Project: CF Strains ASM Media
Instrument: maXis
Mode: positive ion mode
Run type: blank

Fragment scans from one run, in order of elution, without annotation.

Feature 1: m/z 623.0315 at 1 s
248.976/7.94|287.948/9.75|289.943/8.64|292.927/7.74|311.951/13.97|351.960/14.57|354.938/10.55|373.971/14.17|413.970/26.32|414.968/12.36|415.975/34.47|455.984/9.54|456.979/8.14|475.995/22.11|477.987/46.93|540.008/100.00|541.007/19.30|558.021/25.21|559.021/12.36|567.883/8.24|602.028/8.04|623.037/69.84

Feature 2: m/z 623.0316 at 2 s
99.995/7.75|289.942/7.44|331.963/9.79|351.961/14.88|353.961/10.40|393.975/41.89|395.978/8.67|411.981/8.16|413.976/20.80|415.974/18.34|455.987/19.58|457.983/12.33|475.989/21.00|477.992/22.43|479.000/11.22|503.201/7.03|540.007/82.37|541.007/17.63|558.016/39.66|559.026/8.16|593.828/7.34|623.031/100.00

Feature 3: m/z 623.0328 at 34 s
186.964/12.72|245.939/12.23|269.939/9.17|291.940/18.21|331.953/15.65|351.966/16.50|352.947/10.27|354.802/8.92|354.943/9.41|371.983/11.37|393.976/25.93|413.981/20.91|415.975/27.39|455.990/19.68|457.992/11.13|475.995/17.11|477.991/52.10|478.989/11.25|540.009/100.00|541.012/21.15|558.017/30.81|623.033/92.04

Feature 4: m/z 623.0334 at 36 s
125.992/9.61|168.001/10.27|204.976/9.22|289.943/15.69|290.930/11.98|311.946/8.17|331.957/8.84|351.956/19.97|353.960/10.36|373.967/10.93|393.971/11.31|413.979/17.79|415.973/8.46|435.979/7.89|455.994/22.15|475.999/34.50|477.991/53.89|479.000/8.65|540.006/75.95|541.012/14.55|558.016/46.67|623.033/100.00

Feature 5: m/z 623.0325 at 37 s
125.991/12.79|168.003/11.80|206.967/11.68|227.925/12.30|247.933/20.26|269.943/13.42|270.983/14.16|289.938/13.79|331.958/22.73|351.963/17.40|393.969/15.41|411.980/14.29|413.981/16.65|455.994/30.07|457.985/11.80|475.991/34.05|477.992/51.67|478.987/13.55|540.008/100.00|558.014/41.86|559.022/20.87|623.035/95.91

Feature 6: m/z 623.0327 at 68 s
146.983/9.33|269.939/9.70|269.981/10.45|289.944/17.54|291.943/13.56|307.018/9.08|311.952/9.21|331.952/25.74|352.955/10.20|393.972/33.46|395.970/9.33|413.971/11.07|454.122/9.21|455.989/28.73|457.994/18.16|475.991/18.28|477.988/61.58|540.008/80.10|541.009/36.56|558.017/33.57|559.029/13.68|623.031/100.00

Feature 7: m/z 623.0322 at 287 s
115.090/12.20|206.966/14.44|228.987/13.51|245.931/12.75|269.995/13.51|291.941/13.32|331.953/15.38|351.961/17.07|393.968/22.51|413.974/13.51|415.970/12.20|415.996/19.32|455.991/57.21|456.991/12.94|475.999/23.08|477.986/32.28|487.164/13.51|540.010/100.00|541.012/20.27|558.015/47.47|559.035/22.32|623.034/97.17

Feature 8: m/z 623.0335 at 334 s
89.993/10.95|227.954/17.18|254.940/10.95|289.943/16.42|291.938/20.98|331.960/18.08|351.963/11.40|393.975/13.07|415.975/12.92|451.875/10.64|455.991/12.46|456.981/11.10|475.992/10.64|477.990/36.63|489.733/10.80|494.014/11.25|540.009/84.40|541.006/12.92|558.019/28.28|621.048/10.34|621.419/55.47|623.032/100.00

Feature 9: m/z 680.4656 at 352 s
95.087/20.59|151.008/23.54|229.120/20.59|240.898/20.59|266.082/20.59|272.912/24.79|332.793/22.68|418.983/15.96|436.758/21.43|442.840/16.39|451.698/25.63|458.951/20.59|463.652/15.12|519.872/17.23|531.746/18.07|540.972/16.81|544.974/19.32|622.035/22.27|639.055/17.23|660.263/20.17|660.483/24.79|680.466/100.00

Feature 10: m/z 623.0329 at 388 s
242.926/11.25|267.940/14.36|289.945/23.16|311.938/12.56|331.957/12.56|351.962/15.49|352.948/18.10|353.961/17.13|391.974/11.91|393.969/20.87|400.149/11.58|411.983/14.52|413.976/15.33|455.987/17.78|457.989/15.66|475.989/37.03|477.985/53.01|482.991/12.07|540.007/100.00|541.011/22.51|558.012/15.01|623.033/85.13

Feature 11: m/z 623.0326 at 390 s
269.938/11.21|272.981/10.63|285.964/12.38|289.945/12.08|292.928/11.79|311.945/10.63|352.940/23.15|357.067/11.36|373.971/15.14|393.977/32.47|414.969/16.02|415.975/13.68|416.962/14.12|456.989/15.57|475.997/16.16|477.990/18.34|540.011/59.83|540.091/16.02|540.999/15.87|558.019/24.02|559.015/12.38|623.032/100.00

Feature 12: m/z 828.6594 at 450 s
105.902/7.36|115.039/7.95|117.058/8.39|125.002/9.42|164.171/8.54|167.062/7.21|180.802/10.31|181.110/8.69|184.075/100.00|237.053/6.92|264.269/11.34|265.262/7.07|324.920/6.92|355.124/7.81|488.348/6.77|577.516/7.07|605.267/7.81|687.629/10.46|690.648/9.72|691.652/6.92|767.494/7.36|768.573/7.81

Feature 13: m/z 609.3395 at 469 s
109.028/9.91|112.111/5.73|123.122/9.59|164.926/7.28|225.879/5.26|240.975/11.46|265.185/6.19|273.070/8.20|287.135/6.66|295.150/9.29|338.247/6.04|348.183/6.81|367.300/6.81|371.162/8.05|397.878/8.67|425.400/7.28|486.268/6.50|487.260/7.28|514.984/6.81|529.045/7.89|606.383/8.98|609.342/100.00

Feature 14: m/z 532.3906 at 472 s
87.103/100.00|91.066/73.97|123.940/69.85|151.116/71.26|242.288/64.37|286.825/65.78|309.251/41.11|343.219/65.78|358.161/64.37|360.244/75.32|361.245/73.97|415.054/68.49|421.967/49.32|424.151/46.58|431.217/80.80|460.980/49.32|469.065/52.06|521.242/53.42|527.209/41.11|528.803/50.68|530.390/43.85|532.395/89.05

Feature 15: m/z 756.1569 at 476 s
86.095/10.25|146.981/12.19|184.073/100.00|203.078/10.44|248.074/10.06|255.112/9.48|265.269/11.41|345.385/11.22|359.132/11.41|375.248/8.70|390.467/9.09|396.943/9.28|408.150/8.32|488.366/13.54|490.191/9.86|641.026/8.51|643.994/8.51|674.312/8.70|675.603/10.25|697.484/11.99|712.064/8.70|753.601/9.86

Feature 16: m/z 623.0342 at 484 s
115.088/33.71|229.928/16.29|245.941/15.20|270.003/16.74|286.196/16.08|289.953/18.94|290.927/14.97|311.946/15.41|329.952/18.28|331.947/18.51|331.978/16.29|369.311/15.20|393.968/25.99|413.972/18.06|415.975/24.44|455.996/18.06|475.989/44.71|477.991/33.92|540.006/100.00|541.012/17.18|558.017/31.49|623.032/83.88

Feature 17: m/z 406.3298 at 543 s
96.084/13.67|98.980/12.37|109.071/11.71|124.081/8.89|124.999/15.19|171.003/8.89|179.109/8.25|179.143/9.76|184.073/100.00|185.074/10.85|231.008/15.41|264.268/25.59|265.270/10.63|268.263/11.93|284.960/11.07|321.251/4.99|323.295/5.64|348.231/8.89|360.324/18.23|365.177/6.29|392.385/6.51

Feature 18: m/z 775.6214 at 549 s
125.013/11.13|146.980/13.92|163.151/10.49|176.992/10.49|184.075/100.00|185.079/26.34|195.007/10.92|195.029/14.14|198.070/14.14|264.272/11.13|299.217/15.42|378.194/10.71|405.107/10.06|414.268/10.92|545.242/14.14|602.545/10.49|605.534/12.42|606.524/10.28|631.576/13.92|670.656/11.99|675.629/20.34|713.437/11.13

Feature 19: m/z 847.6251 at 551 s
97.114/10.15|125.131/7.37|135.044/8.34|169.163/7.09|177.800/10.43|184.074/100.00|185.083/7.79|204.092/6.95|282.148/8.90|303.230/6.54|327.045/8.34|407.271/9.04|516.976/8.90|568.983/7.23|590.554/7.79|603.532/8.76|605.543/8.48|660.605/6.95|661.613/23.36|703.655/8.48|705.655/6.54|845.686/8.48

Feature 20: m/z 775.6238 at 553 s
85.104/16.16|86.101/12.93|95.085/15.31|101.983/13.57|154.026/13.79|161.132/14.22|177.117/11.64|183.202/12.50|184.074/100.00|195.003/14.22|204.836/12.93|219.163/12.29|225.100/12.72|228.126/11.64|253.289/12.07|265.253/12.29|304.016/13.79|339.290/12.50|479.755/11.85|633.564/14.87|659.606/16.81|676.640/12.72

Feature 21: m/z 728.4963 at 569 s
99.082/5.44|101.063/5.44|104.110/5.79|117.092/5.01|124.997/6.22|153.986/6.74|159.139/5.18|184.075/100.00|185.078/5.96|186.130/5.96|196.816/5.27|206.257/5.01|252.278/5.44|390.321/5.36|449.305/6.74|582.212/5.79|589.523/8.73|590.522/12.45|590.566/6.22|591.479/6.05|591.538/12.27|726.505/8.29

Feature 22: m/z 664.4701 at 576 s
87.044/28.86|117.093/27.59|166.092/18.23|185.112/17.72|194.131/17.72|200.122/26.32|203.130/58.25|233.176/16.71|253.251/18.98|258.165/19.24|261.163/18.23|264.267/100.00|268.002/19.49|287.186/18.48|291.212/23.55|369.352/16.71|523.475/18.23|547.938/17.72|629.620/16.46|646.608/23.55|648.617/21.26|662.623/18.48

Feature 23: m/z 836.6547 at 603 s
145.088/13.33|184.075/100.00|185.081/15.37|193.105/11.48|208.000/13.15|213.102/13.15|225.924/11.48|264.270/11.48|286.018/19.63|297.093/11.48|300.074/12.78|355.073/16.30|356.072/18.52|358.120/11.11|359.068/11.30|415.026/11.48|417.025/11.11|491.050/11.30|540.177/15.37|566.203/12.04|576.328/11.85|836.663/50.20

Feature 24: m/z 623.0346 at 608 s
115.089/57.17|237.228/34.92|252.300/20.11|264.268/96.57|265.268/29.10|274.939/20.38|282.281/42.87|351.301/24.08|351.965/25.66|369.329/25.94|389.082/20.90|413.981/24.88|415.974/21.95|435.990/21.95|455.986/34.66|476.001/27.79|477.992/57.41|540.010/100.00|558.017/31.75|620.367/28.05|621.374/32.01|623.031/83.11

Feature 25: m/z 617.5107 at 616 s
145.124/43.21|214.125/34.57|294.102/35.18|296.302/29.64|329.971/43.82|332.271/41.36|351.958/30.86|354.959/30.86|355.019/32.10|358.157/35.18|360.984/30.25|369.976/32.71|490.292/50.63|540.009/85.21|546.089/41.97|557.989/36.43|558.030/29.64|574.349/36.43|614.517/37.65|615.501/32.10|615.573/100.00|617.507/64.21

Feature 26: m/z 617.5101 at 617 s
133.104/75.44|145.090/46.48|224.132/49.12|264.267/60.55|269.945/37.72|289.025/46.48|309.283/42.99|311.268/38.60|329.960/48.24|359.181/41.24|435.285/46.48|457.994/41.24|471.415/47.36|477.997/74.56|540.006/85.11|559.530/40.36|573.345/38.60|598.538/43.85|614.571/53.52|614.623/40.36|615.583/59.67|617.515/100.00

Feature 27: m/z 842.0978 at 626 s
99.081/17.54|117.090/29.22|118.099/19.38|157.106/20.31|160.915/19.08|175.139/19.38|186.126/44.92|215.146/100.00|227.924/19.69|233.174/36.91|251.193/32.62|270.713/22.46|273.185/20.31|291.230/21.85|349.257/21.53|483.253/17.85|603.430/18.15|618.517/28.93|684.649/28.61|822.440/23.39|838.651/26.76|839.668/19.38

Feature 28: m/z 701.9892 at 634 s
157.121/32.81|175.133/14.59|177.122/21.62|184.070/34.11|185.075/14.59|186.128/16.93|193.135/17.97|203.130/39.06|206.141/74.76|221.140/15.88|255.158/14.59|256.992/16.66|258.167/16.66|264.182/18.75|313.274/15.62|316.201/16.66|439.471/17.19|563.504/100.00|564.512/32.81|578.540/15.88|605.554/46.61|698.447/17.44

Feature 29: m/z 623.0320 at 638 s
115.087/38.81|116.073/16.16|214.157/18.75|243.285/17.97|264.268/40.12|265.271/16.94|289.951/16.94|290.925/16.16|351.965/28.65|393.971/37.00|394.981/17.45|445.278/19.79|455.986/24.49|475.998/29.95|477.993/37.76|538.019/18.23|540.008/100.00|558.017/25.53|558.101/19.79|619.364/22.93|620.371/24.74|623.031/89.32

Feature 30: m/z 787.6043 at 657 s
117.092/8.54|146.984/11.40|151.165/7.84|159.134/7.98|164.006/8.83|175.132/10.97|184.074/100.00|185.079/9.69|197.117/10.25|213.988/7.69|215.155/7.84|257.176/10.25|261.173/8.12|616.556/8.69|617.518/8.69|619.521/10.97|643.517/8.83|661.539/7.84|685.683/8.26|689.643/11.96|784.656/8.26|785.995/8.83

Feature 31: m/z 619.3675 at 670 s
113.031/16.26|185.029/21.98|252.269/16.87|255.017/16.87|262.264/16.26|264.270/62.35|292.921/19.58|354.372/16.87|361.200/20.79|400.945/16.26|446.416/16.87|477.990/17.47|504.684/20.79|540.006/38.55|558.015/16.87|559.747/16.56|561.535/19.27|573.345/31.93|574.351/20.79|616.557/27.42|617.566/19.58|619.368/100.00

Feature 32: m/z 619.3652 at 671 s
90.977/18.26|125.991/15.36|137.136/17.10|236.246/17.97|247.249/15.08|263.127/15.36|263.263/16.52|264.267/38.84|297.299/16.81|305.088/17.97|322.253/15.08|338.295/16.24|349.178/17.10|462.292/18.55|477.978/20.29|540.006/40.58|552.187/15.36|558.007/35.64|559.075/15.94|574.407/17.68|616.566/38.84|619.371/100.00

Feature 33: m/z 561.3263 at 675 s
200.818/9.80|206.892/12.76|260.117/9.80|281.304/8.65|282.287/10.48|288.994/11.16|307.140/9.56|310.309/42.36|338.763/8.65|383.140/9.56|448.404/8.65|457.270/12.99|457.297/10.25|501.535/8.65|515.308/11.61|531.480/10.71|558.462/11.39|558.560/11.39|559.378/16.17|559.444/10.93|559.517/100.00|561.325/85.89

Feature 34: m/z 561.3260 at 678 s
123.114/14.87|187.155/11.51|240.088/12.23|264.277/10.07|282.282/24.22|299.105/11.51|310.314/28.78|315.199/16.06|383.293/9.83|429.128/11.27|449.008/10.79|457.272/10.31|501.462/10.07|507.346/10.55|515.323/15.11|521.393/10.79|536.867/12.95|558.545/11.75|559.258/12.71|559.381/46.53|559.521/100.00|561.324/44.12

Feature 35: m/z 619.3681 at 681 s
88.086/25.66|101.910/24.52|123.039/20.37|137.061/20.37|262.257/65.28|263.258/61.13|264.270/28.69|265.299/21.89|278.289/19.62|280.262/27.93|280.308/23.40|311.293/20.00|476.012/28.30|477.987/25.66|483.184/28.30|540.011/64.55|558.020/25.66|616.509/20.00|616.585/22.64|617.457/21.51|617.572/22.27|619.368/100.00

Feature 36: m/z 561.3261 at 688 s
124.898/14.54|171.058/11.41|183.062/11.41|210.133/11.41|258.079/17.44|265.276/12.76|282.286/10.74|310.314/15.21|327.325/9.39|330.176/10.29|350.207/9.39|364.782/10.52|437.207/12.76|457.284/10.96|490.917/10.06|505.282/10.29|515.325/14.54|557.580/12.30|558.566/13.20|559.377/71.58|559.513/100.00|561.323/30.64

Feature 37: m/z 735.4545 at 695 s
120.970/15.88|137.129/11.41|158.128/11.19|164.011/14.32|184.076/100.00|185.067/11.63|223.128/10.96|282.981/13.43|361.283/14.10|437.266/12.98|499.389/11.19|515.297/12.52|575.501/13.65|590.503/10.74|592.555/10.74|601.050/11.19|607.383/11.41|617.497/14.99|618.525/11.63|619.515/11.63|732.575/11.63|735.461/27.51

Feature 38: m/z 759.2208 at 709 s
149.042/19.65|184.076/100.00|185.075/18.13|195.004/12.21|221.087/27.66|239.091/18.70|281.053/20.04|296.096/16.41|299.066/53.08|300.061/35.50|301.063/16.98|355.068/34.16|359.030/15.65|415.032/14.88|417.033/12.98|429.083/21.37|430.090/14.50|503.110/32.45|756.559/14.12|757.476/23.67|757.576/16.98|757.641/18.32

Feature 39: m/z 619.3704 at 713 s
131.832/23.62|213.237/21.77|230.088/23.62|230.924/18.08|263.260/19.56|309.193/23.62|331.962/19.92|352.228/27.29|355.017/30.25|365.350/19.56|408.204/18.44|415.509/22.51|415.955/19.56|477.997/18.82|516.327/18.82|540.013/19.56|616.572/38.01|617.014/21.03|617.387/19.92|617.434/24.72|617.594/32.47|619.365/100.00

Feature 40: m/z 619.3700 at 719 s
87.044/16.03|90.975/22.85|115.058/19.89|159.984/15.14|216.921/13.65|256.275/14.25|264.271/14.54|269.277/14.25|270.717/17.50|283.261/15.43|287.951/14.54|373.744/14.54|410.286/16.03|415.962/15.43|416.989/13.95|477.990/15.72|540.002/22.25|559.014/16.92|573.367/13.95|616.582/14.83|617.389/25.51|619.371/100.00

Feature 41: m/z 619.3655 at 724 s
158.971/17.20|236.243/17.57|252.268/17.20|262.257/23.30|264.273/19.36|290.103/19.36|292.815/17.20|335.379/18.27|341.296/16.49|362.341/17.92|391.980/17.20|455.049/20.07|476.006/18.27|493.015/17.20|539.993/64.16|571.298/21.86|573.358/16.13|582.365/20.79|616.575/51.95|617.372/16.13|617.446/17.57|619.369/100.00

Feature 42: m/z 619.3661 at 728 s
87.049/96.11|181.134/75.63|187.171/69.22|215.132/65.39|226.983/73.06|248.911/67.96|250.262/65.39|254.930/66.65|280.268/100.00|292.930/66.65|298.976/67.96|349.958/64.07|351.972/83.30|359.139/83.30|393.975/96.11|421.195/66.65|437.976/66.65|444.972/70.48|469.323/71.80|475.989/93.59|615.590/76.89|616.586/78.20

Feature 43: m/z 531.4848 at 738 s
97.051/10.02|155.068/10.36|163.152/6.74|224.906/8.81|277.135/9.16|323.213/7.95|325.135/5.35|331.069/7.25|402.232/6.22|437.311/5.70|469.995/7.08|482.550/4.49|490.398/7.77|503.149/12.26|507.344/8.29|517.627/9.16|528.474/8.81|528.515/6.22|529.364/13.82|529.559/9.67|529.713/8.47|531.485/100.00

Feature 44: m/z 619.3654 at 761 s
83.091/24.13|248.993/15.52|262.254/14.83|271.008/19.31|309.081/15.86|359.186/15.52|395.049/17.93|413.991/17.24|415.979/21.03|419.212/16.55|430.983/15.52|434.224/19.65|457.216/16.55|482.940/16.55|491.341/16.89|540.021/18.62|547.479/18.27|558.010/20.69|572.613/15.17|616.584/25.51|617.594/16.21|619.370/100.00

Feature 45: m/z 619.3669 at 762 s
187.144/25.39|205.004/28.49|244.167/30.05|262.251/25.90|329.956/33.67|332.931/24.35|392.351/35.74|393.973/30.05|415.980/30.57|455.216/23.83|456.460/35.23|473.294/24.35|501.283/23.83|540.008/26.42|559.418/27.98|573.365/38.87|602.542/27.47|603.557/25.90|612.341/32.64|616.583/70.46|617.521/25.90|619.375/100.00

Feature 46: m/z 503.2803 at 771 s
124.081/13.75|125.075/15.10|135.004/9.44|183.065/12.67|184.987/14.55|186.879/9.44|237.136/8.62|255.152/10.78|270.010/9.16|295.163/15.64|307.118/15.91|377.796/13.48|378.980/18.87|383.124/12.40|387.224/12.40|399.239/10.24|457.279/34.77|458.267/21.02|500.476/9.16|501.335/8.36|501.508/8.36|503.287/100.00

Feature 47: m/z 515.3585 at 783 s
120.086/11.11|158.971/12.76|172.118/10.49|174.938/9.88|182.947/7.82|228.225/9.05|229.235/13.57|230.918/8.44|256.265/9.88|257.273/11.93|283.272/8.23|284.280/11.32|312.129/8.44|318.796/12.55|357.786/8.03|445.879/12.76|446.286/8.44|448.203/9.26|508.443/7.61|512.521/9.88|512.611/8.23|515.352/100.00

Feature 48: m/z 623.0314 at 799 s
115.087/39.51|125.093/29.02|184.899/25.39|244.928/23.37|248.978/35.87|269.981/26.61|333.958/24.59|351.958/35.87|360.776/29.84|384.293/26.61|404.943/28.21|411.982/33.05|415.977/32.64|455.997/27.42|476.000/28.21|477.941/26.61|477.988/74.96|540.004/57.23|558.016/50.00|559.026/33.05|621.498/23.78|623.029/100.00
